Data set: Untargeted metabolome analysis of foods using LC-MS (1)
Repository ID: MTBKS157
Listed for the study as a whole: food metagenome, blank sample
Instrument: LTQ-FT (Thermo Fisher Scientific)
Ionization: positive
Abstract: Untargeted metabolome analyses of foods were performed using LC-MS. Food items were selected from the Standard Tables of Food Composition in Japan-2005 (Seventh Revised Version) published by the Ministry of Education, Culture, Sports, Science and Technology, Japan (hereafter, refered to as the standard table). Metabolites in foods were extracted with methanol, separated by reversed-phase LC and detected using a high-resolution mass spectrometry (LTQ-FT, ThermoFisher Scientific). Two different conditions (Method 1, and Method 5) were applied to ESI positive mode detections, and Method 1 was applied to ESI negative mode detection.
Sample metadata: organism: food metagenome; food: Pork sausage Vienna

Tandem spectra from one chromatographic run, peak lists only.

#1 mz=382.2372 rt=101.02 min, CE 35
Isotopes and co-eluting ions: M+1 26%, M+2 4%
126.1010 [395]; 134.9529 [3479]; 135.9997 [463]; 149.0754 [270]; 161.0580 [1191];
173.0364 [1060]; 174.0323 [440]; 175.0620 [714]; 176.1390 [254]; 186.0063 [288];
187.0257 [2791]; 188.0171 [564]; 189.0440 [546]; 197.1435 [245]; 201.1837 [779];
202.1470 [248]; 217.2204 [609]; 229.0658 [346]; 239.1286 [374]; 257.2517 [415];
281.2312 [246]; 283.1439 [10000]; 284.2513 [5049]; 286.3047 [333]; 311.1918 [1155];
312.2285 [1263]; 313.1796 [3416]; 314.2700 [1993]

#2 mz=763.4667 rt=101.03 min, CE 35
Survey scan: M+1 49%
254.1444 [1200]; 299.1026 [1758]; 382.4101 [10000]; 487.8278 [583]; 498.5472 [490];
542.6776 [1145]; 579.4443 [900]; 597.1594 [1221]; 610.4068 [1536]; 613.3965 [1111];
622.3897 [561]; 635.5448 [1508]; 643.2202 [733]; 660.2315 [1128]; 662.8387 [795];
664.4208 [1124]; 677.5571 [3369]; 678.3497 [5151]; 683.9535 [627]; 687.7938 [1924];
693.2134 [2542]; 704.9257 [1945]; 713.9086 [1443]; 719.6084 [2954]; 726.4672 [520];
731.7888 [2686]; 744.6393 [5137]; 745.6187 [4487]

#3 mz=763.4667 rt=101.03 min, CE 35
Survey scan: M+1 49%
275.7199 [912]; 298.0887 [2876]; 307.3449 [1663]; 357.4422 [1299]; 419.4523 [1227];
420.3942 [1283]; 434.3470 [899]; 449.4766 [2651]; 467.3926 [8872]; 485.4714 [1456];
497.2772 [2537]; 513.2528 [1925]; 598.3876 [1478]; 615.5848 [1051]; 623.5933 [2137];
625.5329 [3047]; 641.6041 [1109]; 651.1325 [1444]; 687.0001 [2734]; 693.3374 [907];
703.4614 [1710]; 719.2523 [1398]; 721.3451 [10000]; 727.7220 [1735]; 728.5976 [1048];
746.1633 [9712]; 746.9143 [6294]; 747.6161 [2125]

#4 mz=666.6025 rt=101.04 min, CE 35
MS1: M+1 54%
256.9710 [1143]; 311.7447 [1627]; 338.3315 [1309]; 373.0504 [946]; 410.3981 [977];
418.2559 [931]; 498.4670 [1985]; 533.2509 [1274]; 551.8242 [1219]; 553.4551 [1913];
554.4048 [4304]; 562.8598 [1445]; 581.2570 [986]; 582.5304 [1011]; 594.7025 [723];
606.4653 [2274]; 609.7453 [5264]; 610.4926 [10000]; 613.3017 [1699]; 617.3334 [2061];
619.9454 [1053]; 622.9308 [978]; 630.6581 [927]; 635.0323 [1549]; 639.5886 [2012];
648.1050 [4114]; 648.7526 [5723]; 649.6255 [5698]

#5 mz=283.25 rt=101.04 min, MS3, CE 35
105.1298 [135]; 120.9685 [149]; 133.0376 [413]; 135.0685 [2384]; 145.1436 [165];
147.2468 [125]; 157.0366 [241]; 161.0581 [1262]; 170.9802 [440]; 173.0292 [1161];
185.0765 [268]; 187.0617 [10000]; 189.1543 [257]; 197.2702 [187]; 201.0686 [2783];
213.0714 [621]; 215.0300 [416]; 217.2423 [363]; 227.4971 [133]; 228.2633 [202];
253.3622 [105]

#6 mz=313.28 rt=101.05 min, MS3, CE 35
120.7747 [649]; 122.9282 [808]; 131.0628 [1433]; 135.0428 [2312]; 144.8205 [719];
147.0233 [931]; 153.1347 [2102]; 160.8511 [3186]; 163.0102 [2498]; 171.1382 [1096];
175.1045 [1279]; 183.1353 [802]; 185.0254 [1022]; 187.1332 [5938]; 197.0306 [1899];
199.1579 [1593]; 201.2361 [2272]; 205.2500 [817]; 211.0806 [1765]; 223.3259 [844];
224.0254 [646]; 236.9558 [833]; 255.1833 [707]; 257.3030 [788]; 265.4731 [2351];
267.2069 [947]; 285.2903 [10000]; 295.3097 [7310]

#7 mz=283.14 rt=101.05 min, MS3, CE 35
93.0804 [120]; 109.0128 [208]; 121.1373 [105]; 122.8136 [144]; 129.0647 [353];
131.1104 [257]; 135.0544 [3235]; 149.1066 [264]; 156.9781 [236]; 160.9405 [1054];
170.9173 [456]; 172.9124 [504]; 184.9207 [209]; 187.0266 [10000]; 188.9852 [109];
199.0215 [605]; 201.0964 [2859]; 211.3452 [170]; 213.0378 [722]; 215.0504 [671];
217.0394 [193]; 225.1774 [204]; 227.2831 [366]; 229.3750 [127]; 241.2297 [774];
253.1227 [625]

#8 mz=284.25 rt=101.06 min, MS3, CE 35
92.0573 [796]; 94.9780 [242]; 128.9138 [1298]; 130.6404 [958]; 135.1279 [4194];
136.0762 [3298]; 142.9642 [402]; 143.8765 [367]; 146.7520 [337]; 157.0794 [1065];
160.9877 [731]; 162.1570 [3948]; 170.9248 [372]; 173.1344 [390]; 182.9522 [749];
185.8869 [230]; 187.0220 [5688]; 188.0744 [10000]; 201.1690 [1343]; 202.0891 [4309];
204.1598 [383]; 214.1670 [940]; 216.2101 [249]; 217.9621 [2661]; 253.6555 [1097];
254.3034 [242]; 256.3155 [2520]; 265.9814 [254]

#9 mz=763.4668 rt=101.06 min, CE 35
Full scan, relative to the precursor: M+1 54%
310.0643 [3445]; 345.2954 [3291]; 464.5526 [1403]; 476.0482 [1820]; 486.3975 [1439];
494.2247 [1166]; 508.3175 [2007]; 509.3061 [2759]; 554.2668 [1309]; 559.2021 [3706];
591.5983 [2952]; 637.7082 [2184]; 642.6450 [1781]; 659.2126 [1448]; 664.6595 [1046];
669.7129 [2732]; 678.4457 [2284]; 685.2491 [1611]; 686.4841 [1840]; 692.1451 [1183];
701.4966 [1098]; 707.7715 [2229]; 709.4984 [1431]; 710.8347 [1510]; 719.4988 [1472];
745.0107 [8755]; 745.7466 [10000]; 754.3201 [1470]

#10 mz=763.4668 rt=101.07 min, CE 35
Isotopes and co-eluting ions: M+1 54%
258.0536 [3333]; 382.3895 [4636]; 383.3941 [1940]; 438.3298 [2010]; 467.4948 [2384];
480.4499 [2883]; 494.4935 [7549]; 509.3502 [3320]; 527.0389 [7153]; 536.4316 [4045];
592.7211 [1656]; 597.3821 [3879]; 623.8194 [7202]; 639.5873 [2469]; 646.3665 [2340];
678.9393 [3030]; 691.9081 [3276]; 714.2866 [2742]; 715.4736 [2793]; 718.6191 [4749];
721.4023 [8413]; 728.7386 [8354]; 736.4336 [2395]; 745.2037 [3914]; 746.1122 [9951];
746.8314 [10000]; 747.4976 [4797]; 748.4869 [2839]

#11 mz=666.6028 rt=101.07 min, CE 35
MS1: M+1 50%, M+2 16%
336.2290 [1153]; 365.2603 [551]; 376.2141 [823]; 400.9167 [554]; 428.3889 [869];
429.0623 [735]; 462.0963 [641]; 508.9504 [1189]; 511.5186 [566]; 531.2283 [823];
534.2578 [572]; 553.4186 [3079]; 554.4629 [2910]; 563.1441 [566]; 564.4849 [637];
584.9042 [1031]; 594.8267 [674]; 606.3939 [629]; 609.1088 [951]; 610.3845 [10000];
612.6176 [555]; 617.4032 [1003]; 620.5421 [912]; 630.7037 [1135]; 634.8115 [1086];
635.7320 [1519]; 648.4547 [7534]; 649.3957 [2830]

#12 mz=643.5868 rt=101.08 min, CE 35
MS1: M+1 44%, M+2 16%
283.2065 [999]; 311.2074 [604]; 331.1754 [475]; 354.8029 [336]; 365.1866 [315];
430.1328 [626]; 463.3135 [5933]; 464.3676 [2087]; 469.4750 [705]; 483.5195 [767];
485.3265 [481]; 497.8065 [293]; 523.2582 [275]; 558.2084 [844]; 563.2016 [619];
585.6854 [313]; 587.7834 [373]; 590.3740 [247]; 599.7073 [287]; 607.2545 [395];
608.2584 [517]; 611.2803 [1835]; 614.9493 [605]; 615.5997 [972]; 616.7370 [295];
625.4973 [10000]; 626.3513 [2856]; 628.4921 [319]

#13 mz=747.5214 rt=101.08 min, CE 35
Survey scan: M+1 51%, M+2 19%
224.9008 [222]; 307.3095 [145]; 412.8727 [171]; 434.3777 [169]; 451.4633 [197];
481.4594 [494]; 491.7656 [179]; 523.0990 [201]; 531.2501 [106]; 543.4816 [128];
557.6320 [129]; 559.0546 [253]; 589.4542 [393]; 607.5505 [526]; 613.0782 [147];
647.3583 [119]; 662.1893 [197]; 663.3657 [10000]; 664.1559 [110]; 677.7437 [192];
709.3538 [635]; 729.5470 [1627]; 730.6578 [126]

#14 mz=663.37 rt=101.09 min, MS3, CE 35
424.2470 [1512]; 551.3784 [3188]; 563.3391 [1001]; 607.4837 [10000]

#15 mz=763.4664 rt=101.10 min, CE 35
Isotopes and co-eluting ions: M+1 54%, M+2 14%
382.3279 [3242]; 438.4179 [6870]; 467.3524 [3193]; 473.4399 [734]; 484.4352 [565];
499.5511 [1300]; 511.6841 [887]; 520.4661 [520]; 538.7592 [1092]; 547.3387 [1073];
596.5704 [2039]; 623.6805 [692]; 639.4293 [1157]; 655.5739 [1836]; 659.4643 [816];
679.0161 [2234]; 679.7473 [480]; 692.5037 [1624]; 703.6422 [986]; 704.8879 [2155];
718.6846 [1938]; 720.6580 [594]; 721.4426 [2742]; 732.8124 [860]; 733.6479 [860];
745.6319 [834]; 746.5763 [10000]; 747.4871 [1715]

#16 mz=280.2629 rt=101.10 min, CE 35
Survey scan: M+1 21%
128.0315 [109]; 135.1460 [191]; 142.0757 [127]; 149.0578 [279]; 151.0111 [171];
152.9861 [129]; 156.1793 [117]; 161.1925 [167]; 163.0604 [125]; 164.9955 [478];
170.0749 [107]; 175.0022 [186]; 179.1261 [169]; 181.2173 [124]; 184.0170 [177];
189.1817 [128]; 198.1310 [131]; 210.1610 [184]; 217.2159 [149]; 221.0597 [235];
224.2262 [110]; 245.2036 [4385]; 249.1577 [374]; 263.1647 [10000]

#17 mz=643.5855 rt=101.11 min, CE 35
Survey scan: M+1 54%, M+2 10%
248.0742 [634]; 265.1338 [556]; 279.1726 [976]; 283.1789 [3677]; 349.2983 [763];
356.3644 [629]; 361.2236 [690]; 370.9393 [589]; 372.1399 [1273]; 424.1917 [891];
435.4110 [584]; 463.3662 [10000]; 512.5195 [723]; 530.5411 [546]; 541.1211 [1508];
542.0432 [1760]; 543.3765 [2151]; 555.3452 [614]; 558.0539 [878]; 559.5074 [704];
590.3530 [555]; 608.6076 [1066]; 611.4315 [750]; 612.2257 [2275]; 625.4128 [3726];
626.3931 [2037]; 627.9830 [2913]; 628.6053 [639]

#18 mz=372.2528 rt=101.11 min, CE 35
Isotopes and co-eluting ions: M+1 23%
111.9055 [456]; 134.9739 [3870]; 145.1426 [217]; 153.1906 [240]; 165.0144 [232];
177.1465 [638]; 182.1273 [669]; 209.2099 [218]; 227.1867 [435]; 237.2665 [182];
239.0426 [280]; 240.9354 [203]; 250.2840 [10000]; 255.2581 [179]; 258.9960 [290];
268.9540 [460]; 287.2851 [3247]; 295.0219 [623]; 307.2212 [345]; 313.3139 [172];
331.2718 [304]; 338.3473 [229]; 342.3435 [984]; 345.3536 [337]; 353.3653 [356];
354.3495 [3145]; 355.1916 [325]; 358.0023 [185]

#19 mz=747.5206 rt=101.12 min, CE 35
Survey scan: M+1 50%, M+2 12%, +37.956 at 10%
262.1686 [999]; 305.3178 [768]; 365.9532 [938]; 413.1665 [1134]; 446.4734 [758];
447.6626 [694]; 451.3240 [818]; 466.4304 [1659]; 480.1185 [1562]; 491.5549 [840];
493.9705 [1227]; 519.5388 [2089]; 531.3068 [2534]; 545.2877 [638]; 605.3459 [717];
606.9257 [1307]; 617.8010 [800]; 644.2077 [920]; 662.2191 [2681]; 663.4175 [10000];
667.6723 [708]; 683.3456 [1793]; 687.4644 [1823]; 689.3314 [1737]; 704.6011 [2076];
715.3203 [725]; 729.6103 [4670]; 730.5964 [806]

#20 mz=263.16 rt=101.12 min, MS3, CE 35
82.9941 [121]; 95.1169 [256]; 99.1682 [125]; 109.0151 [277]; 118.7701 [175];
121.1255 [565]; 123.2541 [116]; 124.9849 [143]; 134.9772 [178]; 145.1378 [274];
147.0962 [357]; 149.1567 [420]; 151.2787 [498]; 155.1201 [124]; 161.0313 [605];
163.1243 [259]; 165.0525 [465]; 167.2647 [205]; 175.1599 [820]; 179.3078 [329];
188.8785 [148]; 191.3495 [189]; 203.3940 [182]; 205.1171 [196]; 207.0439 [144];
217.1774 [406]; 221.3964 [467]; 245.2469 [10000]

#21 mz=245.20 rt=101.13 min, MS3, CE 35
81.0181 [672]; 90.9948 [400]; 93.1077 [764]; 94.9480 [571]; 96.9153 [536];
104.8212 [492]; 106.9250 [944]; 108.9409 [977]; 110.8878 [325]; 116.9811 [449];
119.0603 [1500]; 121.0052 [1896]; 123.0441 [791]; 124.9104 [293]; 133.0878 [3098];
135.1572 [5181]; 137.0144 [1956]; 139.9482 [478]; 147.1208 [6074]; 148.9404 [3101];
150.9338 [157]; 160.9718 [7056]; 163.1659 [4910]; 175.1312 [10000]; 177.3528 [1741];
188.9838 [8467]; 203.2117 [4751]; 217.2833 [1727]

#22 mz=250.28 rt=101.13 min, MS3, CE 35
85.9418 [3489]; 112.0414 [10000]; 118.9173 [1833]; 123.0966 [1176]; 149.3344 [402];
166.6215 [618]; 168.2324 [480]; 182.1375 [1334]; 208.3465 [746]

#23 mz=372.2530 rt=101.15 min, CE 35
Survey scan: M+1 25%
107.0807 [295]; 134.9931 [2871]; 138.0893 [204]; 156.8979 [350]; 159.0722 [217];
175.0138 [218]; 177.0013 [586]; 196.2029 [840]; 224.2858 [311]; 247.2172 [217];
248.0857 [380]; 250.2867 [10000]; 257.0647 [261]; 269.1571 [545]; 287.2811 [3599];
297.2958 [190]; 297.9626 [288]; 316.0380 [217]; 318.3213 [254]; 322.3049 [248];
323.2251 [555]; 325.2639 [177]; 330.3210 [198]; 341.2197 [234]; 342.2183 [3882];
354.3199 [2927]; 355.1275 [1242]; 356.3866 [479]

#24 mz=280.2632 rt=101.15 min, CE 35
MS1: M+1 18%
135.0618 [145]; 149.0821 [118]; 156.1441 [208]; 161.1158 [112]; 163.0148 [179];
165.0681 [193]; 167.0666 [100]; 170.1723 [195]; 175.1513 [206]; 179.1451 [286];
182.0450 [137]; 184.0724 [258]; 189.0822 [153]; 196.1322 [154]; 198.1381 [220];
210.2372 [142]; 221.2248 [127]; 245.2151 [4565]; 249.1104 [228]; 263.1469 [10000]

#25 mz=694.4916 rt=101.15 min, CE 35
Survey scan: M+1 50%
607.3786 [629]; 663.3737 [10000]

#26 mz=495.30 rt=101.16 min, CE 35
164.9247 [120]; 190.9736 [134]; 340.3404 [110]; 341.1683 [125]; 353.3169 [116];
369.4020 [118]; 382.2985 [10000]; 383.2652 [1293]; 411.4604 [356]; 420.1544 [182];
423.3549 [144]; 424.3958 [125]; 434.6935 [184]; 435.7321 [162]; 439.2423 [8853];
440.3330 [136]; 445.0952 [117]; 450.3769 [183]; 451.3291 [108]; 459.1841 [131];
476.8359 [1064]; 477.6514 [609]; 478.5504 [163]

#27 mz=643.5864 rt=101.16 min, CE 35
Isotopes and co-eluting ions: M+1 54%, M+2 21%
193.0815 [359]; 211.1523 [452]; 291.0690 [500]; 345.0177 [301]; 358.1920 [424];
365.2789 [312]; 391.3983 [312]; 401.2037 [921]; 457.3276 [316]; 463.2620 [10000];
464.3481 [807]; 468.3904 [329]; 507.3028 [412]; 530.4508 [912]; 555.2025 [293];
559.2831 [461]; 576.4702 [565]; 580.4617 [700]; 583.2914 [970]; 584.8592 [285];
598.1306 [727]; 607.1428 [753]; 611.4467 [1339]; 612.3379 [351]; 615.5903 [443];
616.2261 [342]; 625.3587 [7012]; 626.3295 [1724]

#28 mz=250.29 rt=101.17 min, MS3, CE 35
80.9801 [2222]; 84.0164 [10000]; 85.9281 [4399]; 91.0745 [1461]; 101.8384 [7983];
112.1535 [8770]; 123.1034 [2817]; 147.6118 [7617]; 154.0355 [5728]; 165.1701 [5767];
168.5054 [6084]; 194.2021 [9526]; 196.2868 [7017]

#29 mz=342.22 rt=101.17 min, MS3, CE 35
136.1257 [1924]; 195.8504 [10000]; 210.4483 [8018]

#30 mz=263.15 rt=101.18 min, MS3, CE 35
95.0138 [151]; 109.0624 [311]; 119.0653 [193]; 123.1144 [192]; 132.9758 [170];
135.1166 [338]; 137.1694 [154]; 147.0793 [152]; 149.1060 [320]; 151.1088 [276];
161.0617 [337]; 163.1960 [474]; 165.1075 [396]; 175.0678 [359]; 177.0903 [251];
179.0311 [248]; 189.0569 [185]; 191.2357 [114]; 193.2923 [113]; 205.1102 [119];
207.4417 [104]; 217.1572 [205]; 219.2443 [152]; 245.1830 [10000]

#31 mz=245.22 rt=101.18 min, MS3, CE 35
81.1556 [393]; 82.8625 [267]; 90.6956 [374]; 92.8366 [568]; 94.8507 [625];
97.0956 [267]; 104.7926 [1310]; 107.2738 [307]; 109.0809 [1462]; 119.0518 [946];
120.9831 [2749]; 123.0332 [1428]; 130.7960 [859]; 133.0855 [2092]; 135.0111 [3169];
137.0511 [2502]; 147.0529 [5571]; 148.9293 [5444]; 151.1729 [1465]; 160.9894 [8350];
163.1833 [4639]; 175.0705 [10000]; 176.8112 [894]; 177.4685 [1182]; 187.1670 [206];
189.1719 [9209]; 203.0526 [3616]; 217.2649 [4929]

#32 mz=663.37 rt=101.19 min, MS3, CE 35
495.3147 [432]; 551.3121 [4192]; 607.3918 [10000]

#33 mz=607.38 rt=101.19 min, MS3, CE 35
495.3304 [3357]; 551.3788 [10000]; 589.5803 [484]

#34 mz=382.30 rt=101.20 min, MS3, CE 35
135.0773 [9600]; 148.9692 [845]; 156.7555 [1101]; 160.9905 [2900]; 175.0735 [299];
183.0348 [1070]; 187.2563 [507]; 201.0261 [812]; 203.3435 [2488]; 209.1047 [940];
222.8701 [4626]; 227.1441 [646]; 239.3280 [1884]; 241.1055 [1448]; 255.3458 [894];
263.0868 [503]; 267.1123 [1669]; 269.2226 [7798]; 281.2377 [828]; 283.1967 [10000];
285.4330 [2354]; 311.1315 [6123]; 313.1208 [6934]; 327.1330 [9346]; 352.1184 [2269]

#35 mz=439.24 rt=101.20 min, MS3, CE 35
327.2719 [874]; 383.2786 [10000]

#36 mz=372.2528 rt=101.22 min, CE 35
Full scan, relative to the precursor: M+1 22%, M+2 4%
135.0389 [4543]; 142.9934 [324]; 145.0847 [167]; 153.1585 [187]; 161.0471 [201];
175.2259 [675]; 177.0993 [258]; 183.1306 [317]; 185.0082 [145]; 187.2122 [254];
189.0235 [298]; 196.1168 [1055]; 199.0856 [330]; 203.1566 [398]; 210.0732 [531];
229.0753 [427]; 237.0700 [663]; 250.3040 [10000]; 255.1003 [375]; 268.9656 [293];
287.2401 [3352]; 305.2025 [154]; 306.9521 [224]; 330.1311 [365]; 337.3743 [739];
342.2947 [2930]; 353.4381 [388]; 355.2489 [303]

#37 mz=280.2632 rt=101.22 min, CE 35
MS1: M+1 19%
96.9611 [101]; 109.0582 [102]; 128.0013 [191]; 133.1376 [101]; 135.0605 [132];
142.0484 [108]; 149.0554 [237]; 151.0825 [130]; 161.1369 [140]; 163.1303 [144];
165.0632 [305]; 167.1241 [110]; 168.1360 [123]; 170.1562 [310]; 175.1228 [148];
184.1108 [225]; 189.1016 [253]; 198.2221 [247]; 210.2242 [264]; 219.2785 [126];
224.2490 [113]; 245.2785 [4275]; 249.0444 [109]; 263.1837 [10000]

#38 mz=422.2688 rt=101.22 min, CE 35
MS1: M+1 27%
140.1371 [319]; 199.1301 [353]; 200.9926 [252]; 215.1567 [217]; 220.1999 [201];
225.0401 [231]; 231.0836 [1060]; 239.0923 [244]; 241.1229 [296]; 253.2267 [693];
255.1734 [454]; 267.1424 [338]; 281.1608 [376]; 286.1707 [869]; 295.1290 [207];
300.3322 [814]; 309.2825 [4309]; 311.2905 [378]; 312.3482 [239]; 314.3369 [1268];
319.2017 [547]; 326.2408 [209]; 337.2333 [9434]; 338.1890 [1300]; 340.2888 [10000];
352.2319 [1199]; 354.3307 [607]; 366.2641 [1641]

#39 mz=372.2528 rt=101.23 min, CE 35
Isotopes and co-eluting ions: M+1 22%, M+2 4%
135.0158 [6626]; 136.0853 [1913]; 154.1508 [285]; 161.0379 [682]; 175.8710 [581];
177.0811 [1389]; 196.0043 [562]; 197.1192 [408]; 227.2296 [472]; 236.1440 [317];
238.1474 [256]; 238.8349 [501]; 250.2632 [10000]; 251.3148 [5034]; 257.1299 [347];
269.2175 [491]; 270.1709 [1127]; 287.2165 [2439]; 288.3188 [1221]; 289.3587 [655];
311.2610 [252]; 313.2217 [298]; 327.7003 [244]; 330.2801 [439]; 342.4049 [4333];
343.3771 [1339]; 354.4201 [865]; 355.4374 [1461]

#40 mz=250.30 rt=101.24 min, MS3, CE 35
85.9328 [2686]; 94.9677 [752]; 106.9931 [1602]; 112.0410 [7798]; 120.6684 [4187];
123.0073 [10000]; 196.0685 [1986]; 208.0172 [2476]

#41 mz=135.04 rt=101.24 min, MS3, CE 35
53.4246 [10000]

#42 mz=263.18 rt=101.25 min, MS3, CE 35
95.0442 [162]; 107.1532 [126]; 109.0673 [209]; 119.1291 [156]; 120.8710 [294];
123.0689 [101]; 126.8064 [163]; 133.1626 [258]; 135.0266 [337]; 137.1234 [187];
147.0732 [406]; 149.0621 [497]; 151.0073 [450]; 161.0580 [376]; 163.1005 [413];
165.1758 [314]; 175.0614 [630]; 177.0101 [158]; 179.1155 [368]; 181.0685 [181];
189.1795 [291]; 191.0913 [202]; 193.0488 [251]; 203.0055 [181]; 205.1332 [284];
217.2996 [151]; 235.4537 [101]; 245.1901 [10000]

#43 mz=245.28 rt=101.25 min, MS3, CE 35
78.9586 [244]; 81.0149 [160]; 92.9063 [667]; 94.8280 [455]; 105.0177 [1021];
106.4586 [453]; 107.1570 [129]; 108.9956 [827]; 111.3173 [369]; 118.9904 [1155];
120.9689 [1937]; 122.9917 [1403]; 124.7904 [157]; 133.1278 [3369]; 135.1389 [1201];
136.9561 [1361]; 147.0802 [4272]; 149.0331 [4258]; 150.9659 [677]; 161.1213 [5708];
163.1658 [6553]; 164.9599 [217]; 175.1264 [10000]; 177.2700 [407]; 189.1914 [8535];
201.1476 [208]; 203.0997 [4043]; 217.2001 [2262]

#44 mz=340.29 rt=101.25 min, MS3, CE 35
112.0756 [283]; 187.4034 [189]; 225.1230 [141]; 227.0997 [8320]; 229.0793 [258];
249.7185 [218]; 255.0534 [10000]; 257.2357 [247]

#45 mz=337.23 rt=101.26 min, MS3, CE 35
163.0636 [226]; 188.9202 [128]; 199.1916 [705]; 215.0955 [128]; 223.2419 [571];
227.1393 [1438]; 229.2398 [391]; 237.1298 [378]; 239.1916 [2164]; 241.2583 [1841];
246.9759 [114]; 249.0811 [457]; 251.1955 [1260]; 253.2798 [3264]; 254.9860 [549];
257.0932 [685]; 265.2162 [345]; 267.2111 [10000]; 277.0712 [1350]; 279.3403 [3232];
281.2908 [663]; 294.1734 [330]; 295.1921 [1460]; 306.8040 [240]; 307.5156 [256];
309.3474 [7368]; 319.1159 [2568]

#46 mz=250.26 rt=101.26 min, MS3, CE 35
86.0491 [10000]; 112.0427 [6338]; 153.9164 [2257]; 164.7306 [5366]; 182.1644 [7114];
208.4322 [4006]

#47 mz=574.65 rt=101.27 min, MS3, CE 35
212.3108 [476]; 222.2757 [344]; 226.7920 [233]; 239.9163 [277]; 245.2384 [501];
260.2364 [334]; 262.3402 [435]; 296.4952 [284]; 302.3640 [479]; 306.1951 [509];
312.2695 [513]; 320.3854 [1089]; 321.3452 [479]; 322.3909 [2469]; 323.4376 [441];
366.5373 [735]; 378.3998 [238]; 380.5775 [469]; 392.5191 [184]; 406.4400 [186];
462.8494 [184]; 465.9903 [289]; 476.5042 [253]; 477.5054 [213]; 504.9777 [208];
556.6646 [1415]; 558.6454 [10000]; 559.8252 [1908]

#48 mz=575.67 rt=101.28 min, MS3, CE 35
168.6574 [674]; 180.4507 [381]; 186.9432 [1307]; 249.0635 [862]; 260.3340 [372];
262.3775 [3359]; 296.2365 [297]; 302.3600 [1345]; 305.4542 [1990]; 307.3968 [1412];
320.4203 [1262]; 321.3781 [1407]; 321.9863 [560]; 322.6152 [1151]; 449.2003 [836];
459.3563 [908]; 478.8233 [1268]; 489.3985 [682]; 533.5201 [1407]; 540.5587 [1643];
557.9023 [2979]; 558.5756 [10000]; 559.6840 [7124]

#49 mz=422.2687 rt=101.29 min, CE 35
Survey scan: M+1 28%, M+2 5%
140.1514 [373]; 162.0386 [303]; 175.1281 [198]; 199.1508 [210]; 215.1360 [246];
220.1312 [226]; 227.0543 [344]; 231.0896 [1250]; 239.0454 [197]; 253.1561 [530];
255.1938 [274]; 269.0105 [293]; 274.3006 [264]; 281.1691 [399]; 286.2798 [1079];
300.2771 [1426]; 309.2924 [6050]; 311.2401 [299]; 312.2519 [551]; 314.2859 [1646];
319.1796 [471]; 337.2366 [9995]; 338.2242 [1094]; 339.3060 [404]; 340.2594 [10000];
352.2380 [1192]; 354.2683 [609]; 366.3228 [1481]

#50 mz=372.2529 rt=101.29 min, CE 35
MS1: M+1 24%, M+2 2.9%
125.0958 [422]; 134.9413 [5342]; 136.0648 [1393]; 157.8985 [925]; 161.0635 [751];
170.8615 [695]; 177.1158 [1066]; 196.1991 [1659]; 201.0421 [434]; 211.0967 [645];
227.2111 [1135]; 228.1560 [1027]; 244.9779 [494]; 250.2462 [10000]; 251.2217 [5635];
260.2834 [590]; 269.2042 [1182]; 270.2761 [594]; 287.1793 [1460]; 288.1424 [795];
309.1950 [596]; 311.2417 [581]; 328.3856 [818]; 341.2435 [424]; 342.2461 [2491];
343.3616 [1472]; 354.4075 [3721]; 356.4216 [541]

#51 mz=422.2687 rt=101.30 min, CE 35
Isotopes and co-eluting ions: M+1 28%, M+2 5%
162.1409 [432]; 175.0075 [401]; 194.1791 [397]; 231.1173 [811]; 241.2049 [378];
253.1667 [944]; 255.0634 [510]; 261.2408 [363]; 281.2045 [539]; 286.2134 [648];
300.3021 [1829]; 301.3388 [415]; 309.2488 [6401]; 310.2231 [3506]; 312.3181 [442];
314.3011 [1426]; 315.2788 [458]; 319.2081 [549]; 337.1971 [10000]; 338.3179 [6001];
339.3185 [1147]; 340.3122 [9585]; 341.3581 [4663]; 352.3582 [1454]; 353.2864 [386];
354.3405 [590]; 366.3232 [1700]; 367.2950 [847]
